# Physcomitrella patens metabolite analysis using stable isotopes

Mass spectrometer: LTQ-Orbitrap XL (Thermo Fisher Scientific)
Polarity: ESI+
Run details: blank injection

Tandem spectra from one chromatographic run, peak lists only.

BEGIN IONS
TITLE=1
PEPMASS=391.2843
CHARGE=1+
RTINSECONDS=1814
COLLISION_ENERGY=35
374.075 2
373.145 7
372.007 8
354.886 2
349.936 3
347.035 6
346.149 8
344.967 11
343.890 3
329.077 6
328.033 7
327.105 15
326.304 4
309.116 8
298.943 5
297.889 5
296.835 5
278.945 34
169.174 3
167.038 21
150.089 3
149.129 100
END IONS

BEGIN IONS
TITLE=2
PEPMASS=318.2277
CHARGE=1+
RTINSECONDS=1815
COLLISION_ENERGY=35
309.111 5
301.188 8
300.263 20
283.165 4
282.204 3
276.945 13
274.000 6
272.925 100
272.022 20
258.039 6
255.191 54
253.800 9
237.008 7
214.828 10
159.161 7
155.124 4
141.125 9
136.974 9
123.099 11
99.127 4
97.018 5
95.115 6
END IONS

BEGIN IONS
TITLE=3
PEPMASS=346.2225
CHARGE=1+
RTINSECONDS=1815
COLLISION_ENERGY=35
329.389 17
328.680 9
328.060 36
322.693 11
316.989 5
315.380 6
310.958 7
305.086 34
301.819 8
301.020 100
299.830 10
283.156 79
265.112 21
250.241 5
241.223 12
230.177 12
211.240 8
195.194 4
193.197 11
183.115 16
143.097 7
139.108 6
END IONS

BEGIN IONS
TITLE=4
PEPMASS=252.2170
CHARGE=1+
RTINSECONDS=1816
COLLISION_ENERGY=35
236.026 5
235.136 7
234.014 30
229.021 6
224.212 5
210.969 16
210.175 3
207.182 100
161.863 2
145.191 3
123.133 5
END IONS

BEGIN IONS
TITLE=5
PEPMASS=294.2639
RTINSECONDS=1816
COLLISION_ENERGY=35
276.193 10
253.943 6
252.912 4
250.244 3
249.052 100
230.862 9
END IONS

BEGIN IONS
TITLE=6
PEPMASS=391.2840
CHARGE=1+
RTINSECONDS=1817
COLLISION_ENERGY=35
374.139 3
373.180 8
372.118 9
355.055 4
354.183 3
349.887 4
347.052 6
346.221 5
345.021 14
329.138 4
328.267 9
326.968 26
311.241 3
309.167 6
298.923 7
297.868 3
297.002 5
295.253 3
279.019 39
167.033 27
150.064 3
149.055 100
END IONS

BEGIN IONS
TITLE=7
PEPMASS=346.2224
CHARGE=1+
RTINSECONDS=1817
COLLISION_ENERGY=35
330.146 5
329.099 5
328.210 42
317.282 11
304.848 12
301.033 80
299.888 15
286.245 6
283.228 100
268.902 7
265.126 8
253.003 5
241.085 19
224.996 15
213.883 8
206.970 8
195.105 6
183.091 11
175.135 5
171.209 5
167.109 5
155.050 8
END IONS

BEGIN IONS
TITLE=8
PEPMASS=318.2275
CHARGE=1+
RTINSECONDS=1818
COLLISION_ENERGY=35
301.053 21
300.111 47
278.009 3
277.090 10
275.129 3
274.139 3
273.010 100
272.236 20
259.180 3
256.143 3
255.083 68
236.894 14
215.271 5
197.146 9
179.148 7
177.152 8
159.123 11
123.043 8
101.063 5
98.909 6
96.992 10
95.114 3
END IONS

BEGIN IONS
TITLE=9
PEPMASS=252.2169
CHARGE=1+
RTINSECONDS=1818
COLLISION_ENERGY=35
244.857 2
243.154 8
236.026 5
235.235 3
234.011 25
232.030 3
230.221 3
229.133 4
216.067 4
213.028 2
211.098 29
207.162 100
205.954 3
189.062 2
END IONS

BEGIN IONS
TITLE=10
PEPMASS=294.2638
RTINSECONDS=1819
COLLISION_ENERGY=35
276.211 7
249.165 100
230.819 5
230.097 2
173.207 2
101.138 3
END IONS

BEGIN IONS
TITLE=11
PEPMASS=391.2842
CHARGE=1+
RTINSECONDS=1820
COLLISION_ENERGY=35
374.240 3
373.279 13
372.209 7
355.918 3
355.070 3
350.839 3
347.187 10
346.074 4
345.082 13
329.108 7
328.093 6
327.046 18
309.200 5
299.090 6
298.061 6
280.024 5
278.954 43
251.207 3
166.989 27
150.150 7
149.037 100
123.048 4
END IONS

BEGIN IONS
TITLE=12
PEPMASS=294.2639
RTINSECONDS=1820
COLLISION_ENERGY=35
277.170 3
276.180 8
249.087 100
230.929 5
123.070 2
101.060 3
END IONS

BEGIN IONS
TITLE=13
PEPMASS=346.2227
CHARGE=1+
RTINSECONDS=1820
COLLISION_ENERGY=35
329.088 6
327.988 62
326.286 16
312.209 5
304.986 13
300.827 100
288.133 4
287.272 4
283.299 86
265.128 10
255.139 8
247.258 4
243.236 4
241.248 6
233.126 5
224.978 8
187.210 6
183.118 11
171.150 6
169.211 11
123.008 7
109.142 6
END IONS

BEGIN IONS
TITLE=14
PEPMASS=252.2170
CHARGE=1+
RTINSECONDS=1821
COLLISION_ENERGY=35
243.125 4
236.207 5
235.117 4
234.177 16
229.035 3
224.021 3
211.103 19
207.148 100
206.088 6
196.051 3
END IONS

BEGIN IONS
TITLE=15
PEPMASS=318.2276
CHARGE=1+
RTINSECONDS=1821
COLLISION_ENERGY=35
304.061 7
301.006 17
300.083 27
295.170 3
281.855 5
277.095 18
273.065 100
272.312 23
255.060 62
254.122 22
237.131 10
228.922 5
214.967 19
177.221 4
159.081 6
155.153 4
141.141 6
109.082 3
101.013 4
99.053 5
97.129 5
94.987 7
END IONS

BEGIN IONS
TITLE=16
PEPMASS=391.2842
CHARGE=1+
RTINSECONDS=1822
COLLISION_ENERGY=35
374.149 4
373.085 11
372.178 13
355.084 4
353.826 4
347.106 5
346.000 5
344.890 17
328.953 4
328.088 11
326.993 22
309.247 7
299.058 9
298.022 7
297.107 4
279.010 36
278.281 4
259.849 11
169.052 3
167.041 20
150.074 6
148.984 100
END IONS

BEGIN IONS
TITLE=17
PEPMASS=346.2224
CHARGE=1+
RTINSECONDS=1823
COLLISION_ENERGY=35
337.902 5
329.201 29
328.156 49
318.205 6
310.299 13
304.753 12
301.275 70
286.182 7
283.156 100
268.993 6
264.962 18
254.204 5
247.243 18
225.036 12
208.848 5
195.194 11
175.160 6
172.805 5
169.168 8
165.187 6
161.089 5
137.131 5
END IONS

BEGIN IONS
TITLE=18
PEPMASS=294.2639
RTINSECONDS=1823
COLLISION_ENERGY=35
276.211 8
253.038 7
249.092 100
240.298 2
231.020 4
101.098 3
END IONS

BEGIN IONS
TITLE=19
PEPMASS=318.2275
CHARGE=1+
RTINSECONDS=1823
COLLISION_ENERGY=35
307.152 5
300.853 26
299.888 12
298.115 5
291.997 2
277.032 20
275.079 3
273.040 100
272.130 24
255.236 56
248.188 3
241.857 2
237.008 12
232.999 3
215.073 26
198.841 3
158.990 6
141.013 5
137.094 18
134.934 2
96.982 5
95.074 8
END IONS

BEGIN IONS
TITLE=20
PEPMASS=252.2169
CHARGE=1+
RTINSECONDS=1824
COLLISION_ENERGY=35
237.016 6
235.946 7
235.092 3
234.192 28
211.060 20
209.965 6
207.195 100
206.140 5
196.049 7
193.115 4
184.137 2
165.152 3
131.093 2
116.991 3
110.014 2
END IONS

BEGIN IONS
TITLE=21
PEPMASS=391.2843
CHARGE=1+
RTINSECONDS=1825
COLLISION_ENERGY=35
373.991 4
373.057 8
372.002 7
349.791 3
346.818 5
345.952 7
344.991 12
344.002 3
328.082 10
327.022 19
309.362 3
308.752 3
299.087 7
297.997 8
296.874 2
280.017 3
278.923 40
168.946 3
166.996 17
150.147 4
149.025 100
137.182 3
END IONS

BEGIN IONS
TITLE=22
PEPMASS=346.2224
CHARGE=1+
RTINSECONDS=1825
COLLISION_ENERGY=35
334.243 19
333.337 12
330.215 5
329.301 23
328.127 67
305.046 5
301.060 95
300.007 12
283.199 100
267.247 7
265.288 20
255.223 9
249.024 11
247.124 5
241.076 13
226.948 6
225.144 16
202.899 4
201.107 8
183.146 27
171.124 4
165.099 5
END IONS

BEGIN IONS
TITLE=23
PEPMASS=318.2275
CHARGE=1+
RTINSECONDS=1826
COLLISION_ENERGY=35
301.096 19
300.207 29
298.876 3
283.207 4
278.236 7
277.044 29
276.211 4
272.968 86
272.260 28
264.917 4
257.988 3
254.901 100
239.219 3
237.135 13
223.231 4
220.875 5
219.181 3
214.954 23
199.196 9
159.117 15
123.062 8
109.060 14
END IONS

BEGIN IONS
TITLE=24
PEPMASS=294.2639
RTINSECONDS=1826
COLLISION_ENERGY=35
276.148 7
253.050 3
249.074 100
231.023 6
230.159 4
102.083 2
101.118 2
END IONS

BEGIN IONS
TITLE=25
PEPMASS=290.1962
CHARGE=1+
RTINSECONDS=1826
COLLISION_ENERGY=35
281.007 8
273.015 50
271.729 39
266.849 12
260.080 3
249.944 3
248.996 100
244.985 43
243.783 12
229.799 8
226.845 56
219.140 4
216.203 4
201.244 4
199.934 9
184.192 4
169.162 3
153.184 8
145.190 6
127.028 6
125.158 5
111.084 5
END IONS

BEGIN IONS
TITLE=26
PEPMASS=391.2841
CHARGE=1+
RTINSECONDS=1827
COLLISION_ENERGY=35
374.146 4
372.917 8
371.965 6
355.049 4
349.895 4
348.997 3
347.156 3
346.235 5
345.019 11
329.046 3
328.282 5
327.138 17
309.256 7
298.900 6
297.739 11
279.143 26
261.228 2
167.075 25
149.990 6
149.020 100
141.115 3
123.155 3
END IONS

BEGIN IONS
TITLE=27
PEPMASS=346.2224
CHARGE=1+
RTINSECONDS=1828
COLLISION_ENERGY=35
337.174 6
334.162 4
328.652 20
327.775 20
305.213 11
301.064 59
300.171 6
283.176 100
282.314 8
265.236 22
225.025 9
223.066 4
218.268 6
211.213 5
209.114 4
183.080 7
174.154 3
169.110 21
149.978 5
139.090 4
123.143 9
107.050 4
END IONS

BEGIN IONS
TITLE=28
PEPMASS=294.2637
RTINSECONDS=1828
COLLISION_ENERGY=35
276.136 9
252.866 3
249.012 100
231.000 4
101.048 4
END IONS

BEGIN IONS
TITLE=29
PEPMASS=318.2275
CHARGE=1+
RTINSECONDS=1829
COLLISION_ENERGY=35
309.883 4
306.184 4
301.106 12
300.111 42
299.304 8
290.183 7
283.257 7
282.199 9
277.889 7
276.998 22
272.924 100
272.262 18
254.883 87
237.105 28
214.803 24
199.016 7
158.998 12
155.017 16
137.147 13
122.967 6
121.095 5
101.121 4
END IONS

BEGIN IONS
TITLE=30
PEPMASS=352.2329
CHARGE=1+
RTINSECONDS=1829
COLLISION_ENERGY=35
342.862 5
335.299 5
334.092 83
329.264 3
323.932 5
315.950 8
310.909 28
307.065 9
306.121 16
288.705 100
278.035 8
255.200 7
184.191 4
181.115 9
179.145 6
175.088 6
161.109 4
155.123 4
135.154 7
131.130 16
113.085 21
111.014 9
END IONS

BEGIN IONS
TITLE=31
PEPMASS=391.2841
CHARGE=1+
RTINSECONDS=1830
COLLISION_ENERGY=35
374.360 5
373.221 9
372.024 9
350.899 3
349.061 3
347.076 5
346.094 10
345.133 13
328.996 6
327.945 3
327.013 25
311.119 5
309.288 6
298.922 7
297.970 8
278.905 42
268.925 3
259.734 5
167.016 24
150.102 4
148.988 100
123.156 4
END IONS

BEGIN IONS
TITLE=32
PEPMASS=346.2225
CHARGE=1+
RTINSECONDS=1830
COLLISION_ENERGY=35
328.999 22
328.008 25
325.123 9
310.303 9
304.986 5
301.147 48
300.185 14
283.887 3
283.099 100
281.957 3
267.185 4
265.214 14
255.142 10
240.828 10
226.938 5
225.126 9
223.117 5
199.067 3
179.148 5
159.084 3
151.161 4
125.149 6
END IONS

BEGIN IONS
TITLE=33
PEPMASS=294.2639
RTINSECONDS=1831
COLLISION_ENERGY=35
276.236 10
249.067 100
230.894 4
221.829 2
173.115 2
END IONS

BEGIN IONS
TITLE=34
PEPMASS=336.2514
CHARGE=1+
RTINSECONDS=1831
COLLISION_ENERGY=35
327.252 2
321.019 13
319.191 4
318.106 12
295.035 7
290.855 23
289.806 7
276.213 2
273.154 6
219.252 100
213.257 2
175.178 4
155.154 4
145.142 2
123.068 13
118.086 7
114.933 2
END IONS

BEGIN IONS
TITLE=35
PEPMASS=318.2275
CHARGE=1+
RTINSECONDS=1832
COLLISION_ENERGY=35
300.896 16
299.992 30
297.260 3
276.943 19
272.940 100
254.948 100
239.127 3
237.053 15
231.275 3
214.969 20
214.072 5
206.920 4
179.120 9
169.171 2
159.195 12
154.984 8
141.053 4
123.163 15
END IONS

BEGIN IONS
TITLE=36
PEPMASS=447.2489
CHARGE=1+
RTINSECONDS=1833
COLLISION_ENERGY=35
438.122 6
430.934 13
429.966 14
429.277 11
428.221 12
411.429 6
406.920 5
403.128 28
402.058 100
401.144 31
400.116 7
385.183 9
382.826 24
366.982 10
366.179 4
365.167 15
342.979 5
307.203 4
235.107 14
234.110 81
225.235 4
169.148 4
END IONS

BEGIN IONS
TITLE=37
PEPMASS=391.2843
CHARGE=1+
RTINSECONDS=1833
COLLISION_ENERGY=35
373.134 6
328.292 6
299.022 2
278.978 38
278.297 3
167.037 17
149.061 100
END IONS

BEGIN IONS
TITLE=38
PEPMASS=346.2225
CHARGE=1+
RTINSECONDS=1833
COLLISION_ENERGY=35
329.298 9
328.096 97
322.783 10
314.743 8
310.267 15
302.328 7
301.250 56
290.299 8
285.892 9
282.909 100
268.092 10
265.011 13
240.727 8
225.078 19
199.096 15
185.210 8
183.020 16
164.988 15
159.175 8
154.931 11
153.068 7
101.073 10
END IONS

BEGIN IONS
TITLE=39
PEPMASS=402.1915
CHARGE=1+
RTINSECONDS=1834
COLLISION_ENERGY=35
357.057 4
339.128 6
234.239 100
209.072 2
END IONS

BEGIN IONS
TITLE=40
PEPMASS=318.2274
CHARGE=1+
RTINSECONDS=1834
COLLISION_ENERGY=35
308.964 6
304.344 3
301.199 7
300.081 29
296.729 6
282.970 10
281.724 3
277.115 17
272.993 100
272.295 5
256.319 4
255.069 97
236.296 7
219.018 4
214.865 16
213.100 3
179.194 5
173.029 3
159.057 16
155.055 3
141.148 9
97.053 6
END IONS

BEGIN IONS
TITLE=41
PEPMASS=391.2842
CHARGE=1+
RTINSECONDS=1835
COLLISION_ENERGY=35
374.236 5
373.096 8
372.110 11
355.322 4
349.072 3
347.148 5
346.135 9
345.362 3
344.694 11
328.841 5
328.202 7
326.999 29
309.044 9
299.037 5
298.056 8
297.117 3
278.925 34
260.244 16
166.990 24
150.146 3
149.065 100
123.118 5
END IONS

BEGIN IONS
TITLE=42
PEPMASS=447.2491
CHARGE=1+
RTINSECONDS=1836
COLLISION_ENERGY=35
445.447 2
431.277 9
430.130 2
429.048 12
423.285 2
411.383 2
402.324 94
401.685 66
389.166 2
384.195 8
365.876 3
349.314 2
309.198 2
297.369 3
251.055 2
234.196 100
229.162 2
209.183 5
END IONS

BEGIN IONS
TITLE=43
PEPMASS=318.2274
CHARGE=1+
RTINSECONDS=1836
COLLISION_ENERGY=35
309.114 12
301.140 20
300.274 39
294.927 12
283.095 4
277.337 17
272.945 100
272.313 25
255.179 82
236.758 13
215.011 30
214.007 6
198.836 9
196.899 4
194.791 5
159.147 6
156.993 4
155.066 10
137.113 34
124.965 6
97.123 10
95.040 8
END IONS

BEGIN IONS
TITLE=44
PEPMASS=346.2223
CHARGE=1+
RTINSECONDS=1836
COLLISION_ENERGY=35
330.137 4
329.336 11
327.770 10
326.039 4
301.019 73
299.880 6
298.918 5
286.975 4
286.073 6
283.186 100
265.321 7
255.081 6
243.010 13
240.868 16
196.177 4
183.074 10
169.058 4
167.159 4
156.917 8
155.066 4
141.173 5
122.984 8
END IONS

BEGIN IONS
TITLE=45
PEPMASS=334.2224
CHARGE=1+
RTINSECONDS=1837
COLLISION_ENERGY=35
319.105 10
317.333 21
316.180 54
299.143 16
298.090 6
294.081 7
293.015 13
290.930 9
289.786 8
288.963 71
270.959 100
252.915 8
242.253 6
235.197 7
231.183 18
186.953 24
182.989 6
161.160 6
154.937 6
141.105 10
137.177 10
123.010 27
END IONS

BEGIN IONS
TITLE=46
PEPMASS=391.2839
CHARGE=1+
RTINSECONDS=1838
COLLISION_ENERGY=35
374.232 4
372.827 9
371.938 8
347.070 7
345.968 6
344.921 19
329.110 8
328.010 8
327.005 31
311.155 3
310.167 3
309.066 10
298.992 4
298.087 7
297.082 5
278.943 33
224.973 3
169.202 4
167.044 27
150.088 7
149.058 100
123.092 4
END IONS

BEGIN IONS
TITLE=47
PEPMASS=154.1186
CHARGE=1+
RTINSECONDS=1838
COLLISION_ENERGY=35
152.099 28
136.055 52
133.970 16
133.175 26
127.120 2
126.075 18
114.050 16
113.045 78
112.042 19
110.977 3
109.970 100
108.118 5
92.899 7
92.082 4
71.085 13
68.958 14
END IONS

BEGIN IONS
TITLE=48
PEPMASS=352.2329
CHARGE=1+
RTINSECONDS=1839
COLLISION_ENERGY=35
335.308 6
334.287 76
333.361 8
329.013 6
324.283 12
311.023 10
307.168 27
294.354 6
289.008 100
288.336 40
270.747 4
270.140 6
254.967 26
209.106 4
178.962 11
161.020 5
136.964 5
131.105 7
125.024 9
123.089 16
115.086 7
113.062 9
END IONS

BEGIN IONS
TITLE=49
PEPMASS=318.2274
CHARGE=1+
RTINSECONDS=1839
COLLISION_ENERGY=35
308.707 3
301.031 19
300.117 41
294.962 4
282.988 7
277.035 16
272.971 90
272.047 12
257.311 4
254.903 100
241.034 7
237.120 19
214.923 15
195.150 7
179.160 10
177.148 9
159.066 16
141.031 8
137.176 13
109.086 3
96.870 10
95.054 4
END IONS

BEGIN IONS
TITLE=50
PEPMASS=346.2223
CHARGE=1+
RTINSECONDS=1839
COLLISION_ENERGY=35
337.060 4
329.215 8
328.134 50
310.177 15
305.133 6
301.201 46
300.361 24
283.032 100
275.264 10
265.073 28
254.931 4
243.031 8
241.067 10
225.986 6
224.890 8
213.175 8
191.216 4
183.066 12
176.883 4
158.926 9
141.063 6
127.148 5
END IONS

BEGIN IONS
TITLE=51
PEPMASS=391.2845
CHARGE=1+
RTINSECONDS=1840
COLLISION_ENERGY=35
374.223 10
373.111 9
372.152 7
347.034 8
346.114 4
345.018 19
344.241 4
329.030 6
328.024 11
327.093 23
326.373 4
309.081 11
298.890 5
297.901 6
291.088 4
280.040 6
279.081 31
269.017 4
183.230 4
167.044 29
149.013 100
123.047 4
END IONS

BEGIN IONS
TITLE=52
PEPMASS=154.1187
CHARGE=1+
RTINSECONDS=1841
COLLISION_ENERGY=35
141.938 8
137.113 4
136.040 14
133.828 17
126.161 24
119.090 11
113.053 44
111.082 4
109.978 100
107.880 2
97.945 15
94.093 3
92.904 6
91.950 11
91.007 20
85.080 2
84.110 3
71.101 16
END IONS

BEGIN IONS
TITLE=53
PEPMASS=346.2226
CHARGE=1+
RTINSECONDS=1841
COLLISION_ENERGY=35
329.015 6
328.172 67
324.825 11
315.982 5
311.266 6
310.186 17
304.913 14
302.158 9
300.874 80
283.275 100
265.061 40
258.314 4
242.954 4
241.101 12
239.115 4
227.230 5
225.075 4
220.851 4
193.036 4
183.086 12
165.126 8
163.092 5
END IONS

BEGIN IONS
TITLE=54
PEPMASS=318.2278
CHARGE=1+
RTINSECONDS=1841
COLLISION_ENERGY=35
301.108 16
300.221 52
277.068 19
273.026 100
272.150 5
254.888 72
254.254 8
237.152 27
222.264 6
218.870 7
214.999 22
198.962 6
179.212 7
172.197 6
153.073 4
141.154 12
137.103 11
123.029 13
116.054 4
101.128 4
97.010 9
95.048 9
END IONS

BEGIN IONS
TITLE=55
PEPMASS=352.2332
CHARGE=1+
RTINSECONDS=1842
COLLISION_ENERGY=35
343.184 7
340.828 5
335.139 32
334.086 100
310.761 10
307.955 8
307.014 53
288.874 87
287.285 6
282.058 7
274.227 6
271.124 15
254.840 7
203.938 5
181.105 7
179.199 6
157.004 17
141.117 11
123.117 12
115.142 6
113.050 16
111.103 11
END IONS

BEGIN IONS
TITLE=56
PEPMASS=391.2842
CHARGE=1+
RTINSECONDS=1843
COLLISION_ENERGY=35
374.001 5
373.081 15
372.102 10
349.834 5
347.078 8
346.031 9
344.928 19
344.285 4
329.080 8
328.045 4
327.087 21
311.127 4
309.108 5
299.096 8
298.087 8
280.005 5
278.951 44
259.959 11
166.951 25
150.031 5
149.099 100
123.106 4
END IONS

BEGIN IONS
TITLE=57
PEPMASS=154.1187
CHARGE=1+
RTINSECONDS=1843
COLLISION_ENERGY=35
150.048 3
136.169 100
131.047 8
126.096 23
123.978 6
115.090 2
113.945 9
113.052 60
111.108 18
109.974 73
95.913 16
95.015 15
93.122 8
91.971 13
70.973 9
END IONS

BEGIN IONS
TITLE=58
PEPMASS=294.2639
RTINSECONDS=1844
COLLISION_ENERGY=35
276.131 6
252.986 2
249.073 100
230.989 6
173.003 3
END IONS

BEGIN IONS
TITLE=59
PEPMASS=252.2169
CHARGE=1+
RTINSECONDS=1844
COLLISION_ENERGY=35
235.214 3
234.107 13
228.799 4
224.240 4
211.188 12
210.112 5
207.187 100
END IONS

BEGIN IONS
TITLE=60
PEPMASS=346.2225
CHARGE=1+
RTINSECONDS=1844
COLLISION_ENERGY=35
329.235 11
328.074 43
323.284 5
313.243 5
305.149 12
302.143 8
301.161 52
300.323 14
283.154 100
268.797 7
265.279 7
257.139 4
254.900 9
243.003 7
213.136 4
191.218 4
183.085 11
169.156 5
155.028 6
144.125 4
140.990 4
137.048 4
END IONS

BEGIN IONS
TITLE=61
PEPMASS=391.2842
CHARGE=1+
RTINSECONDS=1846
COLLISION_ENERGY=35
374.111 7
373.163 6
372.210 4
346.992 6
345.918 5
345.167 16
344.321 5
329.057 5
328.274 4
327.161 18
326.401 5
311.163 3
308.775 4
299.095 9
298.150 7
297.119 4
278.917 37
260.959 6
260.275 12
167.006 23
150.068 5
149.020 100
END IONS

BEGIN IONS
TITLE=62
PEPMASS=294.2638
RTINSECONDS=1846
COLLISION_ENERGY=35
276.267 9
253.157 2
249.064 100
230.914 6
END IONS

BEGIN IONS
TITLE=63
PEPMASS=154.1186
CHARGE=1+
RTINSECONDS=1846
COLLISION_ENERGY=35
141.981 5
136.178 47
133.061 27
131.070 5
127.860 14
125.925 35
112.979 67
112.083 29
109.919 100
108.014 3
96.125 3
94.115 14
93.007 2
69.038 13
57.075 8
END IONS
